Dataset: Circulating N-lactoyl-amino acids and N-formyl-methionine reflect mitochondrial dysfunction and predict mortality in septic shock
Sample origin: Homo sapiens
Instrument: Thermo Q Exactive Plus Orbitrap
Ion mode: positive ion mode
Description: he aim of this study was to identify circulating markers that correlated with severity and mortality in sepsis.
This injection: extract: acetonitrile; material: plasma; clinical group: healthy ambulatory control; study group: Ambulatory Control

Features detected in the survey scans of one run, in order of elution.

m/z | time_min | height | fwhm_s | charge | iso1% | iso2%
176.869 | 5.60 | 5.7e5 | 7 | - | - | -
632.760 | 5.60 | 2.5e5 | 5 | - | - | -
670.717 | 5.60 | 2.1e5 | 5 | - | - | -
414.763 | 5.60 | 2.0e5 | 6 | - | - | -
434.830 | 5.60 | 1.8e5 | 14 | - | - | -
136.888 | 5.60 | 1.7e5 | 5 | - | - | -
396.023 | 5.61 | 4.5e5 | 3 | - | - | -
309.100 | 5.61 | 4.5e5 | 3 | - | - | -
412.764 | 5.61 | 3.7e5 | 7 | - | - | -
474.765 | 5.61 | 2.8e5 | 7 | - | - | -
510.741 | 5.61 | 1.6e5 | 6 | - | - | -
572.741 | 5.61 | 1.5e5 | 5 | - | - | -
88.039 | 5.61 | 1.3e5 | 7 | - | - | -
176.902 | 5.61 | 9.7e4 | 14 | - | - | -
276.832 | 5.63 | 1.0e6 | 9 | - | - | -
314.787 | 5.63 | 8.2e5 | 9 | - | - | -
232.842 | 5.63 | 7.9e5 | 9 | - | - | -
118.061 | 5.63 | 7.8e5 | 5 | - | - | -
376.788 | 5.63 | 6.5e5 | 7 | - | - | -
210.123 | 5.63 | 4.7e5 | 5 | - | - | -
152.038 | 5.63 | 4.7e5 | 8 | - | - | -
189.994 | 5.63 | 3.2e5 | 7 | - | - | -
278.830 | 5.63 | 2.8e5 | 7 | - | - | -
378.786 | 5.63 | 2.6e5 | 7 | - | - | -
414.744 | 5.63 | 2.5e5 | 6 | - | - | -
476.744 | 5.63 | 2.4e5 | 7 | - | - | -
338.832 | 5.63 | 2.2e5 | 6 | - | - | -
205.085 | 5.63 | 2.2e5 | 6 | - | - | -
370.754 | 5.63 | 2.0e5 | 6 | - | - | -
201.066 | 5.63 | 1.7e5 | 5 | - | - | -
300.044 | 5.63 | 1.5e5 | 6 | - | - | -
361.173 | 5.65 | 1.0e6 | 5 | - | - | -
175.108 | 5.65 | 9.2e5 | 5 | - | - | -
293.954 | 5.65 | 5.5e5 | 5 | - | - | -
178.951 | 5.65 | 5.2e5 | 6 | - | - | -
213.064 | 5.65 | 4.8e5 | 5 | - | - | -
316.785 | 5.65 | 3.7e5 | 8 | - | - | -
416.741 | 5.65 | 1.0e5 | 5 | - | - | -
163.110 | 5.67 | 7.5e5 | 5 | - | - | -
170.093 | 5.67 | 5.8e5 | 10 | - | - | -
355.012 | 5.67 | 5.4e5 | 5 | - | - | -
111.148 | 5.67 | 5.2e5 | 5 | - | - | -
333.889 | 5.67 | 4.8e5 | 4 | - | - | -
103.039 | 5.67 | 4.6e5 | 5 | - | - | -
84.044 | 5.67 | 2.2e5 | 6 | - | - | -
99.055 | 5.67 | 1.3e5 | 9 | - | - | -
91.054 | 5.67 | 1.0e5 | 8 | - | - | -
118.086 | 5.69 | 4.4e5 | 8 | - | - | -
116.107 | 5.69 | 3.6e5 | 7 | - | - | -
546.956 | 5.73 | 1.0e6 | 6 | - | - | -
125.021 | 5.73 | 1.0e6 | 6 | - | - | -
134.019 | 5.73 | 9.5e5 | 6 | - | - | -
282.071 | 5.73 | 7.7e5 | 6 | - | - | -
800.951 | 5.73 | 7.5e5 | 7 | - | - | -
357.157 | 5.73 | 5.2e5 | 9 | - | - | -
137.984 | 5.73 | 4.0e5 | 5 | - | - | -
156.042 | 5.73 | 2.8e5 | 20 | - | - | -
391.980 | 5.75 | 9.7e5 | 5 | - | - | -
718.948 | 5.75 | 9.5e5 | 6 | - | - | -
389.973 | 5.75 | 8.7e5 | 6 | - | - | -
78.046 | 5.75 | 7.7e5 | 6 | - | - | -
553.980 | 5.75 | 7.5e5 | 5 | - | - | -
776.990 | 5.75 | 6.8e5 | 5 | - | - | -
301.035 | 5.75 | 6.7e5 | 7 | - | - | -
710.961 | 5.75 | 6.4e5 | 9 | - | - | -
76.039 | 5.75 | 6.4e5 | 6 | - | - | -
628.958 | 5.75 | 6.1e5 | 9 | - | - | -
299.983 | 5.75 | 6.0e5 | 5 | - | - | -
410.039 | 5.75 | 4.4e5 | 9 | - | - | -
629.482 | 5.75 | 4.1e5 | 6 | - | - | -
298.025 | 5.75 | 3.9e5 | 5 | - | - | -
492.042 | 5.75 | 3.8e5 | 9 | - | - | -
187.080 | 5.75 | 3.2e5 | 9 | - | - | -
348.100 | 5.75 | 3.2e5 | 6 | - | - | -
430.104 | 5.75 | 2.8e5 | 10 | - | - | -
559.458 | 5.75 | 2.8e5 | 5 | - | - | -
696.031 | 5.77 | 1.1e6 | 5 | - | - | -
694.025 | 5.77 | 9.3e5 | 5 | - | - | -
555.986 | 5.77 | 8.7e5 | 5 | - | - | -
471.977 | 5.77 | 8.4e5 | 5 | - | - | -
535.497 | 5.77 | 8.2e5 | 7 | - | - | -
616.978 | 5.77 | 8.0e5 | 5 | - | - | -
90.977 | 5.77 | 7.3e5 | 36 | - | - | -
301.990 | 5.77 | 7.1e5 | 6 | - | - | -
473.984 | 5.77 | 6.9e5 | 5 | - | - | -
268.852 | 5.77 | 6.4e5 | 16 | - | - | -
778.033 | 5.77 | 6.4e5 | 5 | - | - | -
657.979 | 5.77 | 6.3e5 | 6 | - | - | -
575.495 | 5.77 | 6.1e5 | 5 | - | - | -
576.499 | 5.77 | 5.8e5 | 7 | - | - | -
637.989 | 5.77 | 5.8e5 | 5 | - | - | -
186.982 | 5.77 | 5.6e5 | 9 | - | - | -
717.985 | 5.77 | 5.4e5 | 5 | - | - | -
121.007 | 5.77 | 5.3e5 | 5 | - | - | -
534.493 | 5.77 | 5.3e5 | 5 | - | - | -
506.476 | 5.77 | 4.8e5 | 6 | - | - | -
860.037 | 5.77 | 4.8e5 | 5 | - | - | -
147.022 | 5.77 | 4.6e5 | 6 | - | - | -
719.991 | 5.77 | 4.4e5 | 5 | - | - | -
858.993 | 5.77 | 4.3e5 | 7 | - | - | -
439.160 | 5.77 | 4.2e5 | 9 | - | - | -
616.496 | 5.77 | 4.2e5 | 7 | - | - | -
588.479 | 5.77 | 4.2e5 | 6 | - | - | -
635.982 | 5.77 | 3.8e5 | 5 | - | - | -
78.106 | 5.77 | 3.6e5 | 8 | - | - | -
587.476 | 5.77 | 3.6e5 | 8 | - | - | -
93.667 | 5.77 | 3.0e5 | 6 | - | - | -
269.143 | 5.77 | 3.0e5 | 8 | - | - | -
940.996 | 5.77 | 2.6e5 | 7 | - | - | -
658.502 | 5.77 | 2.5e5 | 6 | - | - | -
745.654 | 5.77 | 1.6e5 | 5 | - | - | -
802.020 | 5.79 | 9.5e5 | 14 | 2 | 52 | -
418.989 | 5.79 | 8.4e5 | 15 | - | - | -
534.975 | 5.79 | 6.9e5 | 7 | - | - | -
669.959 | 5.79 | 5.5e5 | 7 | - | - | -
104.980 | 5.79 | 5.2e5 | 11 | - | - | -
679.515 | 5.79 | 5.1e5 | 15 | - | - | -
268.971 | 5.79 | 4.7e5 | 17 | - | - | -
104.984 | 5.79 | 3.8e5 | 6 | - | - | -
244.954 | 5.79 | 3.6e5 | 15 | - | - | -
436.012 | 5.79 | 3.3e5 | 31 | - | - | -
186.966 | 5.79 | 3.2e5 | 25 | - | - | -
87.218 | 5.79 | 2.7e5 | 5 | - | - | -
978.507 | 5.79 | 2.6e5 | 7 | - | - | -
576.478 | 5.79 | 2.3e5 | 9 | - | - | -
600.018 | 5.79 | 2.2e5 | 17 | - | - | -
75.444 | 5.81 | 8.5e5 | 7 | - | - | -
814.500 | 5.81 | 7.4e5 | 13 | - | - | -
105.004 | 5.81 | 6.0e5 | 13 | - | - | -
597.511 | 5.81 | 3.3e5 | 7 | - | - | -
105.042 | 5.81 | 2.7e5 | 33 | - | - | -
128.947 | 5.81 | 2.5e5 | 9 | - | - | -
833.967 | 5.81 | 2.4e5 | 7 | - | - | -
932.445 | 5.81 | 2.3e5 | 9 | - | - | -
720.017 | 5.83 | 1.0e6 | 14 | 2 | 54 | -
855.001 | 5.83 | 9.9e5 | 15 | 2 | 67 | -
638.012 | 5.83 | 9.8e5 | 13 | 2 | 42 | -
350.984 | 5.83 | 8.8e5 | 11 | - | - | -
763.021 | 5.83 | 8.7e5 | 13 | - | - | -
937.004 | 5.83 | 8.2e5 | 13 | - | - | -
268.975 | 5.83 | 7.5e5 | 15 | - | - | -
949.987 | 5.83 | 6.5e5 | 16 | - | - | -
698.980 | 5.83 | 5.6e5 | 7 | - | - | -
978.005 | 5.83 | 4.6e5 | 8 | - | - | -
514.968 | 5.83 | 4.4e5 | 13 | - | - | -
966.023 | 5.83 | 4.2e5 | 5 | 2 | 61 | -
937.505 | 5.83 | 4.1e5 | 7 | - | - | -
786.988 | 5.83 | 3.4e5 | 13 | - | - | -
874.968 | 5.83 | 3.2e5 | 8 | - | - | -
474.001 | 5.83 | 2.8e5 | 31 | - | - | -
427.945 | 5.83 | 2.6e5 | 6 | - | - | -
773.500 | 5.85 | 8.8e5 | 9 | - | - | -
568.992 | 5.85 | 8.7e5 | 8 | - | - | -
336.986 | 5.85 | 8.4e5 | 17 | - | - | -
896.002 | 5.85 | 8.1e5 | 13 | 2 | 94 | -
186.984 | 5.85 | 7.7e5 | 15 | - | - | -
433.036 | 5.85 | 7.0e5 | 22 | - | - | -
128.949 | 5.85 | 6.8e5 | 9 | - | - | -
908.484 | 5.85 | 6.4e5 | 7 | - | - | -
867.482 | 5.85 | 5.9e5 | 18 | - | - | -
84.556 | 5.85 | 5.5e5 | 10 | - | - | -
761.519 | 5.85 | 4.6e5 | 17 | - | - | -
78.107 | 5.85 | 4.5e5 | 17 | - | - | -
989.985 | 5.85 | 4.5e5 | 17 | - | - | -
843.521 | 5.85 | 4.5e5 | 10 | - | - | -
738.916 | 5.85 | 4.2e5 | 6 | - | - | -
739.982 | 5.85 | 4.1e5 | 8 | - | - | -
518.015 | 5.85 | 3.3e5 | 15 | - | - | -
674.957 | 5.85 | 2.7e5 | 13 | - | - | -
861.922 | 5.85 | 2.4e5 | 7 | - | - | -
624.930 | 5.85 | 2.3e5 | 8 | - | - | -
96.329 | 5.85 | 2.0e5 | 6 | - | - | -
350.783 | 5.85 | 1.9e5 | 7 | - | - | -
365.105 | 5.87 | 9.3e5 | 5 | - | - | -
960.964 | 5.87 | 6.9e5 | 14 | - | - | -
925.524 | 5.87 | 3.1e5 | 10 | - | - | -
104.977 | 5.87 | 3.0e5 | 26 | - | - | -
604.433 | 5.87 | 1.9e5 | 9 | - | - | -
229.155 | 5.88 | 5.1e5 | 6 | - | - | -
640.033 | 5.88 | 4.2e5 | 7 | - | - | -
570.514 | 5.88 | 3.9e5 | 5 | - | - | -
268.966 | 5.88 | 3.3e5 | 11 | - | - | -
187.024 | 5.88 | 3.0e5 | 26 | - | - | -
269.035 | 5.88 | 2.7e5 | 6 | - | - | -
459.031 | 5.90 | 1.0e6 | 3 | - | - | -
359.091 | 5.90 | 1.0e6 | 3 | - | - | -
687.103 | 5.90 | 9.8e5 | 5 | - | - | -
128.948 | 5.90 | 8.8e5 | 18 | - | - | -
929.067 | 5.90 | 7.9e5 | 5 | - | - | -
207.014 | 5.90 | 7.5e5 | 6 | - | - | -
603.034 | 5.90 | 7.5e5 | 5 | - | - | -
775.020 | 5.90 | 6.8e5 | 5 | - | - | -
871.025 | 5.90 | 6.3e5 | 5 | - | - | -
488.010 | 5.90 | 6.2e5 | 5 | - | - | -
172.980 | 5.90 | 6.1e5 | 34 | - | - | -
716.978 | 5.90 | 5.2e5 | 5 | - | - | -
552.972 | 5.90 | 5.2e5 | 6 | - | - | -
745.999 | 5.90 | 5.0e5 | 6 | - | - | -
816.021 | 5.90 | 4.9e5 | 5 | - | - | -
371.020 | 5.90 | 4.7e5 | 8 | - | - | -
